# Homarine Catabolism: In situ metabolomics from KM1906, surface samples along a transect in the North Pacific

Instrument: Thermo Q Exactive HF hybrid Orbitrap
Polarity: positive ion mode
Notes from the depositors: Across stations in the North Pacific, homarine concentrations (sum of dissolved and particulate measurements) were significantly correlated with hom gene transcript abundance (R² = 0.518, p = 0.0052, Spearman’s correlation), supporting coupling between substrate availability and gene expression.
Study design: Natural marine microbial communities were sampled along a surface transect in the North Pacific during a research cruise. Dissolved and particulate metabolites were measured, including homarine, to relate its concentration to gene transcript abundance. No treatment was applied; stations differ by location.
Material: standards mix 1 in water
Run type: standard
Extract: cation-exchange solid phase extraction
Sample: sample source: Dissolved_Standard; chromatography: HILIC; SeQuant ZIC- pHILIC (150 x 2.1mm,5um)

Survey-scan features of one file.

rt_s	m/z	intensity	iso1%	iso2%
593	273.127	4.7e4	-	-
593	112.022	3.4e4	-	-
593	125.038	3.1e4	-	-
594	75.027	8.9e4	-	-
594	145.660	6.7e4	-	-
594	150.030	6.4e4	-	-
594	96.056	4.0e4	-	-
594	141.139	3.5e4	-	-
595	390.043	1.1e5	-	-
595	397.045	7.4e4	-	-
595	225.991	6.8e4	-	-
595	266.013	5.4e4	-	-
595	142.983	4.9e4	-	-
595	195.088	4.3e4	-	-
595	156.138	4.0e4	-	-
595	158.165	3.7e4	-	-
595	142.123	3.6e4	-	-
595	195.122	3.5e4	-	-
596	421.105	9.4e4	-	-
596	244.031	8.8e4	-	-
596	375.064	8.3e4	-	-
596	274.274	7.4e4	-	-
596	261.121	5.0e4	-	-
596	279.052	4.6e4	-	-
596	278.017	3.9e4	-	-
596	178.986	3.6e4	-	-
596	107.071	3.3e4	-	-
596	416.034	3.2e4	-	-
596	178.123	3.0e4	-	-
596	250.010	8.0e4	-	-
596	146.211	6.3e4	-	-
596	227.256	6.0e4	-	-
596	244.118	4.6e4	-	-
596	145.987	3.8e4	-	-
596	218.989	3.8e4	-	-
596	128.071	3.2e4	-	-
596	85.077	2.7e4	-	-
596	216.067	2.6e4	-	-
597	227.260	5.6e4	-	-
597	331.100	5.4e4	-	-
597	193.002	4.0e4	-	-
597	159.031	3.8e4	-	-
598	368.037	6.8e4	-	-
598	315.982	5.7e4	-	-
598	245.027	4.7e4	-	-
598	362.045	3.9e4	-	-
598	150.027	3.9e4	-	-
598	103.087	3.8e4	-	-
598	176.093	3.6e4	-	-
598	187.126	3.4e4	-	-
598	213.094	3.2e4	-	-
599	167.053	8.2e4	-	-
599	244.191	5.4e4	-	-
599	151.023	4.9e4	-	-
599	84.057	3.6e4	-	-
599	316.189	3.2e4	-	-
600	399.123	5.4e4	-	-
600	206.140	5.3e4	-	-
600	189.035	3.1e4	-	-
600	213.160	2.9e4	-	-
600	93.045	2.3e4	-	-
601	339.053	8.5e4	-	-
601	572.157	4.3e4	-	-
601	594.139	3.8e4	-	-
601	191.111	3.1e4	-	-
601	128.144	3.0e4	-	-
602	129.077	4.8e4	-	-
602	587.138	3.8e4	-	-
602	339.028	3.5e4	-	-
602	190.127	2.8e4	-	-
602	616.122	2.7e4	-	-
602	204.123	2.6e4	-	-
602	66.035	2.3e4	-	-
603	304.151	7.5e4	-	-
603	361.035	6.0e4	-	-
603	60.058	4.7e4	-	-
603	241.059	2.7e4	-	-
603	92.071	1.7e4	-	-
604	392.096	4.7e4	-	-
604	183.161	3.0e4	-	-
604	230.085	2.8e4	-	-
604	357.099	2.3e4	-	-
605	165.058	6.5e4	-	-
605	463.107	4.0e4	-	-
605	95.086	3.1e4	-	-
605	198.149	2.0e4	-	-
606	131.163	3.6e4	-	-
606	134.027	2.7e4	-	-
606	112.095	2.1e4	-	-
607	163.054	5.3e4	-	-
607	587.113	3.9e4	-	-
607	205.069	3.0e4	-	-
607	127.087	2.6e4	-	-
608	88.022	1.1e5	-	-
608	202.990	5.0e4	-	-
608	184.170	3.2e4	-	-
608	179.064	2.8e4	-	-
608	445.067	2.1e4	-	-
608	142.969	2.1e4	-	-
608	126.092	1.9e4	-	-
608	153.077	1.8e4	-	-
609	149.117	2.3e4	-	-
609	589.062	2.2e4	-	-
609	101.060	1.9e4	-	-
610	186.185	2.4e4	-	-
610	288.013	2.2e4	-	-
611	119.036	2.4e4	-	-
611	95.019	1.7e4	-	-
612	486.085	2.8e4	-	-
612	214.984	2.4e4	-	-
612	116.053	2.4e4	-	-
612	358.202	2.2e4	-	-
613	451.075	9.0e4	27	-
613	423.086	6.8e4	-	-
613	156.991	3.7e4	-	-
613	256.059	2.7e4	-	-
613	813.214	2.5e4	-	-
613	791.232	2.3e4	-	-
613	234.134	2.2e4	-	-
613	125.082	1.9e4	-	-
613	266.100	1.8e4	-	-
613	369.135	1.8e4	-	-
613	126.066	1.7e4	-	-
614	388.127	8.3e4	-	-
614	250.075	5.2e4	-	-
614	464.103	5.1e4	-	-
614	230.248	3.2e4	-	-
614	140.021	2.2e4	-	-
614	640.181	2.2e4	-	-
614	164.136	2.1e4	-	-
614	157.170	2.0e4	-	-
614	280.900	1.9e4	-	-
615	356.989	2.6e4	-	-
615	413.052	2.3e4	-	-
615	130.061	1.9e4	-	-
615	360.150	1.9e4	-	-
615	535.058	1.8e4	-	-
615	469.938	1.7e4	-	-
616	226.108	2.8e4	-	-
616	137.065	2.7e4	-	-
616	146.093	2.0e4	-	-
616	284.295	2.0e4	-	-
616	419.047	1.8e4	-	-
617	597.058	2.5e4	-	-
618	141.139	3.5e4	-	-
618	120.056	3.0e4	-	-
618	63.064	3.0e4	-	-
618	166.065	2.6e4	-	-
618	227.257	2.2e4	-	-
618	123.117	1.8e4	-	-
618	226.035	1.8e4	-	-
618	158.118	1.8e4	-	-
618	334.090	1.7e4	-	-
618	148.112	1.7e4	-	-
619	112.062	7.8e4	-	-
619	265.112	2.8e4	-	-
619	436.342	1.7e4	-	-
619	105.043	6.0e4	-	-
619	84.058	2.6e4	-	-
619	85.051	2.2e4	-	-
619	130.134	1.8e4	-	-
619	106.066	1.7e4	-	-
619	134.097	1.7e4	-	-
620	234.918	7.0e4	-	-
620	208.127	2.8e4	-	-
620	85.077	2.4e4	-	-
620	140.126	2.2e4	-	-
620	109.076	2.1e4	-	-
620	188.027	1.9e4	-	-
621	218.936	7.8e4	-	-
621	122.073	5.1e4	-	-
621	198.185	2.3e4	-	-
621	304.248	2.1e4	-	-
621	338.870	2.0e4	-	-
621	149.117	2.0e4	-	-
621	268.893	2.0e4	-	-
621	274.910	1.8e4	-	-
621	147.081	1.8e4	-	-
622	164.080	3.8e4	-	-
622	329.280	2.2e4	-	-
622	366.032	2.1e4	-	-
622	142.996	2.0e4	-	-
622	166.050	1.9e4	-	-
623	84.045	9.3e4	-	-
623	452.881	3.2e4	-	-
623	108.045	2.3e4	-	-
623	158.081	1.7e4	-	-
624	144.928	8.3e4	-	-
624	224.051	5.6e4	-	-
624	430.068	4.3e4	-	-
624	104.993	3.0e4	-	-
624	161.129	2.2e4	-	-
624	279.903	2.1e4	-	-
624	73.085	2.1e4	-	-
624	148.035	2.0e4	-	-
624	159.157	1.8e4	-	-
624	393.169	1.7e4	-	-
624	261.143	1.7e4	-	-
625	126.055	1.1e5	-	-
625	212.033	3.1e4	-	-
